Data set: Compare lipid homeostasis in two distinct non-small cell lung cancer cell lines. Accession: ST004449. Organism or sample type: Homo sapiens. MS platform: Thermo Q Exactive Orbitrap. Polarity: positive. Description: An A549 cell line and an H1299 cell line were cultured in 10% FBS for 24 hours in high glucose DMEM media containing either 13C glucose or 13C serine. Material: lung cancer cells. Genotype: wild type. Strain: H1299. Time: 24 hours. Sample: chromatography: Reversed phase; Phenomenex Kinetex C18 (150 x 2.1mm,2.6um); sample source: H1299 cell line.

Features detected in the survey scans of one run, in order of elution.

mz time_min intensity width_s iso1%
870.6952 15.90 3.1e6 9 56
877.7184 15.90 2.8e6 8 55
873.7052 15.90 2.5e6 9 -
648.6290 15.90 1.0e6 6 -
887.7519 15.90 9.3e5 9 86
930.9113 15.90 7.0e5 43 -
891.7652 15.90 5.7e5 9 58
892.6765 15.90 3.3e5 9 65
883.7385 15.91 8.9e5 9 89
949.9749 15.91 3.5e5 37 -
654.5665 15.91 3.1e5 6 -
882.7351 15.93 7.5e5 10 -
666.6395 15.93 4.3e5 6 47
936.9315 15.94 8.4e5 38 -
846.2934 15.94 8.4e5 6 74
881.7320 15.94 8.2e5 10 -
800.6977 15.94 5.0e5 9 -
838.7868 15.94 3.8e5 24 -
878.6644 15.94 8.5e5 6 59
928.9046 15.94 4.7e5 39 -
810.7551 15.94 4.7e5 34 56
801.7022 15.94 4.5e5 7 46
817.7162 15.95 7.9e5 7 -
646.5767 15.95 3.6e5 6 47
671.6190 15.96 1.2e6 7 38
636.6287 15.96 7.1e5 6 49
683.6602 15.96 4.8e5 7 62
681.6533 15.96 4.4e5 7 -
618.6180 15.97 7.4e5 6 45
682.6568 15.97 3.3e5 7 -
669.6123 15.98 9.1e5 7 48
666.6022 15.98 6.8e5 7 50
925.8986 15.98 6.8e5 73 -
923.8883 15.99 1.4e6 40 -
933.9215 15.99 1.2e6 40 89
931.9146 15.99 1.0e6 40 -
937.9348 15.99 9.2e5 40 -
631.5662 15.99 4.8e5 6 41
679.6465 15.99 3.6e5 7 67
946.7202 15.99 3.3e5 7 90
929.9078 16.00 7.1e5 38 -
636.5827 16.00 6.6e5 7 41
660.5919 16.00 5.7e5 6 48
634.5760 16.00 5.1e5 7 54
950.7342 16.00 4.0e5 10 78
672.6325 16.00 3.4e5 5 -
949.7284 16.00 3.3e5 8 -
548.5400 16.01 2.5e6 6 41
704.6332 16.01 6.5e5 15 48
932.9180 16.01 9.4e5 39 -
829.7159 16.03 7.7e5 8 47
921.8816 16.05 2.1e6 42 55
920.8782 16.05 1.4e6 39 -
914.8578 16.05 5.5e5 38 -
898.7175 16.05 5.1e5 19 -
1350.3733 16.05 4.7e5 12 -
926.8983 16.05 4.5e5 38 -
907.8355 16.06 1.8e6 46 -
818.7231 16.06 1.6e6 16 -
1351.3742 16.06 6.7e5 11 -
882.8840 16.08 8.2e5 26 -
894.6962 16.08 4.2e5 8 -
916.8649 16.09 1.0e6 39 -
880.8773 16.09 1.0e6 25 -
1352.3732 16.09 7.6e5 10 76
885.8943 16.09 7.3e5 27 -
907.7729 16.09 5.8e5 41 -
927.9015 16.09 5.3e5 38 -
887.9008 16.09 5.2e5 26 65
913.8551 16.09 4.1e5 37 -
652.6240 16.09 3.6e5 7 50
917.8681 16.10 1.5e6 38 88
908.8384 16.10 8.7e5 45 -
819.7269 16.10 8.5e5 16 34
1435.8971 16.10 4.5e5 42 -
1436.3970 16.10 3.5e5 61 73
876.8639 16.11 2.0e6 25 -
870.7836 16.11 3.9e5 24 66
926.7308 16.12 1.2e6 7 91
756.6347 16.12 5.5e5 5 71
920.7108 16.13 9.7e5 8 65
889.9079 16.13 3.7e5 26 60
856.7977 16.14 2.5e6 25 -
855.7942 16.14 2.3e6 26 -
877.8672 16.14 2.3e6 25 59
854.7909 16.14 2.1e6 25 -
919.8747 16.14 2.1e6 40 -
881.8808 16.14 1.2e6 26 -
924.7243 16.14 1.1e6 7 -
925.7276 16.14 1.1e6 7 -
923.7214 16.14 9.6e5 8 -
853.7266 16.14 9.2e5 25 -
915.8612 16.14 8.5e5 41 -
883.8873 16.14 8.3e5 27 88
929.7410 16.14 8.1e5 8 61
886.8976 16.14 5.1e5 26 -
769.6742 16.14 5.0e5 245 -
940.8459 16.14 3.5e5 21 -
867.7732 16.14 3.4e5 25 -
864.7640 16.14 5.1e5 26 -
854.7003 16.14 3.4e5 9 -
863.7623 16.14 3.2e5 23 -
677.6182 16.16 3.8e5 6 53
1435.3975 16.17 3.9e5 50 -
687.6520 16.17 3.3e5 5 66
691.6650 16.17 3.2e5 7 39
862.7575 16.17 3.1e5 25 -
865.7675 16.18 3.9e5 22 -
896.7109 16.21 6.7e5 19 56
899.7213 16.21 5.1e5 19 -
840.7292 16.21 6.8e5 7 -
900.7242 16.21 5.9e5 20 90
939.8425 16.21 5.6e5 23 -
868.7766 16.21 4.5e5 24 -
933.8229 16.22 7.9e5 21 87
692.6339 16.22 7.4e5 18 56
936.8328 16.22 6.6e5 21 -
846.7495 16.22 4.8e5 6 53
853.7874 16.24 3.1e6 25 -
937.8363 16.24 8.3e5 22 61
856.7368 16.24 6.2e5 23 56
931.8161 16.24 5.1e5 20 -
905.7411 16.24 3.2e5 20 -
925.7959 16.25 1.3e6 21 64
922.7862 16.25 1.3e6 18 64
935.8296 16.25 9.7e5 20 -
854.7297 16.25 5.5e5 21 -
866.7691 16.25 5.3e5 26 -
932.8193 16.25 5.0e5 19 -
742.6498 16.26 4.5e5 16 -
872.7701 16.26 3.3e5 17 -
941.8495 16.26 3.2e5 23 -
790.6940 16.28 2.5e6 12 52
648.6288 16.28 2.0e6 8 49
980.2786 16.28 1.3e6 6 94
621.6292 16.28 4.0e5 6 37
743.6534 16.28 3.2e5 15 -
744.6564 16.29 4.7e5 15 -
806.6685 16.29 3.4e5 10 -
540.5034 16.30 5.0e5 12 38
828.6849 16.31 3.4e5 12 -
784.7334 16.33 1.2e6 12 -
712.6815 16.33 3.8e5 7 54
804.6843 16.34 1.3e6 8 44
908.7759 16.38 3.8e5 41 -
847.7579 16.39 4.2e5 9 -
837.7240 16.40 5.0e5 9 62
845.7516 16.40 4.9e5 8 -
833.7105 16.40 4.7e5 12 62
836.7204 16.40 3.3e5 10 -
841.7362 16.41 4.0e5 12 72
832.7069 16.42 3.3e5 14 -
835.7173 16.42 4.5e5 12 -
636.6476 16.45 2.1e6 6 48
662.6849 16.45 1.9e6 6 64
644.6745 16.45 1.7e6 6 60
648.6879 16.45 1.5e6 6 53
642.6678 16.45 1.3e6 6 62
658.6715 16.45 1.2e6 5 57
672.6265 16.45 8.4e5 6 51
652.7010 16.45 7.0e5 6 55
656.7144 16.45 4.4e5 6 66
638.6544 16.46 1.6e6 6 55
660.6781 16.46 1.5e6 6 65
668.7049 16.46 1.3e6 6 51
672.7183 16.46 5.5e5 6 68
676.7317 16.46 4.5e5 6 69
676.6398 16.46 4.1e5 5 44
675.7283 16.46 3.5e5 6 -
686.6734 16.46 3.5e5 6 60
654.6582 16.47 2.3e6 6 48
664.6915 16.47 2.1e6 6 52
830.7002 16.47 1.6e6 14 49
660.7278 16.47 3.6e5 6 58
556.5299 16.51 6.3e5 6 36
624.5708 16.51 5.5e5 10 59
836.8071 16.51 4.1e5 38 -
843.7317 16.52 5.8e5 8 -
619.6153 16.53 4.5e5 9 40
595.6063 16.53 4.4e5 6 -
596.6096 16.54 6.4e5 6 -
578.5993 16.54 5.4e5 6 -
600.6230 16.54 4.8e5 6 50
565.5555 16.54 3.7e5 6 37
598.6163 16.55 6.8e5 6 50
586.5761 16.55 6.6e5 6 45
580.6058 16.55 6.4e5 6 45
568.5655 16.55 6.2e5 6 38
594.6025 16.55 6.0e5 7 -
597.6130 16.55 5.0e5 6 -
582.6125 16.55 4.5e5 6 37
577.5957 16.55 4.0e5 5 -
583.5660 16.55 3.9e5 6 44
579.6025 16.55 3.8e5 6 -
844.7358 16.55 3.7e5 8 45
682.6808 16.55 3.2e5 6 -
602.6297 16.55 3.2e5 6 59
576.5925 16.55 4.0e5 6 -
842.7044 16.56 3.3e5 6 67
834.6775 16.57 1.2e6 6 53
852.6460 16.57 5.3e5 7 64
856.7155 16.58 6.6e5 10 60
860.6931 16.64 3.9e5 7 66
952.8338 16.65 1.5e6 34 66
846.6957 16.65 6.1e5 10 60
856.6802 16.65 5.6e5 6 54
607.5661 16.66 3.2e6 7 42
642.6033 16.66 1.5e6 6 42
647.5587 16.66 5.9e5 6 40
926.8011 16.69 7.0e5 17 -
887.7617 16.69 6.2e5 16 -
920.3118 16.69 3.9e5 6 86
927.8063 16.70 7.3e5 18 69
891.7757 16.71 5.4e5 17 73
889.7686 16.72 6.0e5 17 -
883.7511 16.72 5.3e5 27 -
781.4598 16.72 4.4e5 6 36
885.7551 16.74 5.5e5 17 -
573.4877 16.74 3.7e5 9 45
1399.9654 16.75 6.6e5 9 82
890.7730 16.75 4.7e5 18 -
580.6057 16.76 3.9e5 6 50
578.5991 16.76 3.9e5 6 59
1421.9472 16.76 3.8e5 9 79
568.5654 16.76 3.8e5 6 48
947.9058 16.76 3.4e5 36 -
656.5824 16.76 1.9e6 7 48
811.7583 16.76 4.2e5 18 -
886.7587 16.77 4.9e5 17 -
880.7160 16.77 4.5e5 8 54
872.7115 16.82 2.0e6 14 57
879.7378 16.82 8.6e5 26 68
888.7651 16.82 5.6e5 17 -
884.7534 16.82 4.9e5 20 -
949.9125 16.82 3.5e5 44 76
876.7250 16.83 1.0e6 15 88
875.7217 16.83 1.0e6 14 -
810.7548 16.83 8.0e5 15 -
907.8963 16.83 4.8e5 28 -
893.8501 16.86 2.0e6 29 65
901.8765 16.86 1.5e6 29 -
930.8488 16.86 1.4e6 47 -
903.8829 16.86 1.1e6 29 65
882.7499 16.86 5.8e5 33 -
652.6602 16.86 5.1e5 5 52
880.6806 16.86 5.0e5 7 58
935.8649 16.86 4.5e5 41 62
894.7907 16.86 3.9e5 31 -
696.6866 16.87 4.1e5 8 54
891.8431 16.88 2.8e6 30 -
898.7266 16.88 2.5e6 10 -
904.7462 16.88 2.4e6 9 84
902.7398 16.88 2.3e6 10 -
900.7330 16.88 2.0e6 9 -
897.8633 16.88 1.7e6 28 90
914.7796 16.88 5.9e5 12 -
932.8557 16.88 4.4e5 43 94
909.9032 16.88 3.4e5 29 70
903.7430 16.89 2.2e6 10 -
916.7866 16.89 5.9e5 10 87
913.7760 16.89 5.8e5 12 -
919.7964 16.89 4.4e5 12 -
909.7625 16.90 9.0e5 10 72
884.8201 16.91 1.9e6 30 -
901.7364 16.91 1.8e6 9 -
892.8469 16.91 1.7e6 28 -
899.7298 16.91 1.5e6 10 -
915.7833 16.91 5.8e5 10 -
920.7999 16.91 3.1e5 10 92
879.8033 16.92 3.3e6 30 54
890.8397 16.92 2.3e6 30 -
883.8166 16.92 1.8e6 31 -
882.8133 16.92 1.2e6 32 -
912.7726 16.92 5.2e5 12 -
906.8930 16.92 4.8e5 27 -
896.8600 16.93 1.2e6 29 -
885.8234 16.94 2.9e6 30 -
902.8794 16.94 9.9e5 30 -
876.7934 16.95 1.9e6 57 -
682.5979 16.97 5.7e5 8 52
806.7236 16.99 3.8e5 20 -
1425.9810 17.01 8.2e5 8 -
601.5191 17.01 5.1e5 9 35
573.4876 17.02 3.9e5 9 37
1427.9877 17.02 3.3e5 9 55
865.8061 17.03 9.7e5 29 -
1447.9629 17.03 4.7e5 9 83
1443.0054 17.03 3.2e5 8 79
1054.2979 17.04 9.0e5 6 97
1426.9846 17.05 7.2e5 9 -
911.8299 17.05 4.3e5 20 63
910.8260 17.05 3.2e5 22 -
886.8266 17.06 2.5e6 31 -
931.8522 17.06 9.4e5 47 -
949.8055 17.06 6.0e5 23 47
864.8026 17.08 1.6e6 29 -
898.7859 17.08 1.1e6 21 65
951.8119 17.08 1.0e6 24 61
909.8230 17.08 3.5e5 17 -
948.8020 17.09 7.8e5 26 -
980.8647 17.09 6.2e5 39 75
927.7438 17.09 4.0e5 9 -
926.7402 17.10 4.2e5 8 -
922.7268 17.11 6.4e5 9 60
928.7473 17.11 3.4e5 10 88
925.7369 17.12 4.2e5 9 -
660.6141 17.14 1.5e6 271 -
901.7959 17.14 6.2e5 21 -
599.5033 17.28 3.2e5 9 -
1451.9971 17.34 5.1e5 10 91
846.7571 17.37 2.1e6 17 56
1401.9814 17.37 5.9e5 12 -
578.5133 17.37 4.7e5 11 43
740.7127 17.37 3.3e5 8 52
575.5034 17.38 1.0e6 11 41
1423.9629 17.38 3.8e5 12 82
840.7975 17.42 9.4e5 15 -
1402.9847 17.43 5.0e5 12 54
832.7164 17.46 7.9e5 10 51
1058.8714 17.46 6.4e5 245 -
721.5775 17.47 3.5e5 7 46
727.7002 17.48 3.7e5 17 21
960.8960 17.49 1.2e6 60 -
725.6938 17.51 2.7e6 16 53
727.5662 17.51 6.9e5 7 -
744.5927 17.51 4.8e5 8 52
730.6490 17.51 3.8e5 14 48
648.5772 17.53 4.8e5 17 -
728.5695 17.54 3.3e5 7 -
732.6172 17.56 6.4e5 8 49
647.5738 17.57 1.0e6 16 -
863.6920 17.57 9.2e5 14 69
978.9567 17.57 7.7e5 51 45
880.7185 17.58 1.8e6 13 61
885.6733 17.58 3.2e5 13 68
853.8272 17.59 3.2e5 21 68
849.8141 17.60 5.5e5 23 66
846.8034 17.64 3.4e5 19 -
839.7808 17.65 8.2e5 21 47
604.5286 17.65 5.9e5 11 39
848.8105 17.65 4.1e5 21 -
845.7996 17.65 3.4e5 21 -
961.8993 17.65 7.5e5 60 -
836.7710 17.66 1.9e6 24 61
1437.0269 17.66 5.2e5 10 -
578.5132 17.66 5.1e5 11 35
847.8072 17.66 4.6e5 23 -
576.5070 17.66 3.8e5 11 30
1427.9969 17.67 1.3e6 11 93
858.7312 17.67 3.6e5 18 54
601.5190 17.69 1.3e6 10 39
575.5034 17.69 9.8e5 11 -
1449.9786 17.69 7.3e5 12 99
1445.0196 17.69 4.8e5 10 104
1438.0304 17.69 4.5e5 10 83
720.6565 17.69 3.5e5 17 -
1459.0092 17.69 3.2e5 11 -
858.6954 17.70 5.6e5 8 58
719.6531 17.70 4.4e5 17 -
718.6498 17.72 8.9e5 16 -
684.6137 17.77 1.2e6 14 43
978.8494 17.77 7.2e5 36 61
584.5613 17.78 1.1e6 7 35
939.8506 17.82 4.0e5 28 -
935.8386 17.83 3.5e5 27 -
875.7306 17.85 3.7e5 14 57
924.8021 17.89 9.9e5 27 72
747.6108 17.89 9.6e5 7 40
874.7271 17.89 6.5e5 14 -
937.8448 17.89 3.5e5 26 -
1093.8904 17.90 2.7e6 299 -
796.7298 17.90 2.0e6 13 -
746.6061 17.90 1.1e6 6 -
799.6785 17.90 1.0e6 14 56
927.8120 17.90 8.6e5 27 48
1236.9854 17.90 4.7e5 242 -
1129.3173 17.94 8.3e5 7 89
868.7396 17.95 4.4e5 12 64
797.7327 17.95 3.6e5 13 -
1128.3166 17.97 7.1e5 7 -
688.6026 17.97 3.5e5 12 55
1463.0425 17.98 3.8e5 11 -
1074.8956 17.98 3.5e5 223 -
604.5287 17.99 6.8e5 10 -
601.5190 18.00 1.3e6 11 44
891.8212 18.00 1.0e6 38 -
1475.9941 18.00 5.8e5 11 100
1456.0189 18.00 3.8e5 11 61
1059.8720 18.00 3.4e5 244 -
1454.0126 18.01 9.8e5 11 -
1471.0365 18.01 3.6e5 11 99
910.7756 18.03 4.4e5 13 81
1455.0158 18.04 7.9e5 12 -
900.7425 18.06 2.0e6 12 57
890.8180 18.06 1.7e6 38 -
904.7557 18.06 1.0e6 13 -
905.7589 18.06 9.8e5 13 90
892.8277 18.06 4.4e5 40 -
917.7989 18.06 3.6e5 13 86
724.7178 18.06 4.2e5 9 48
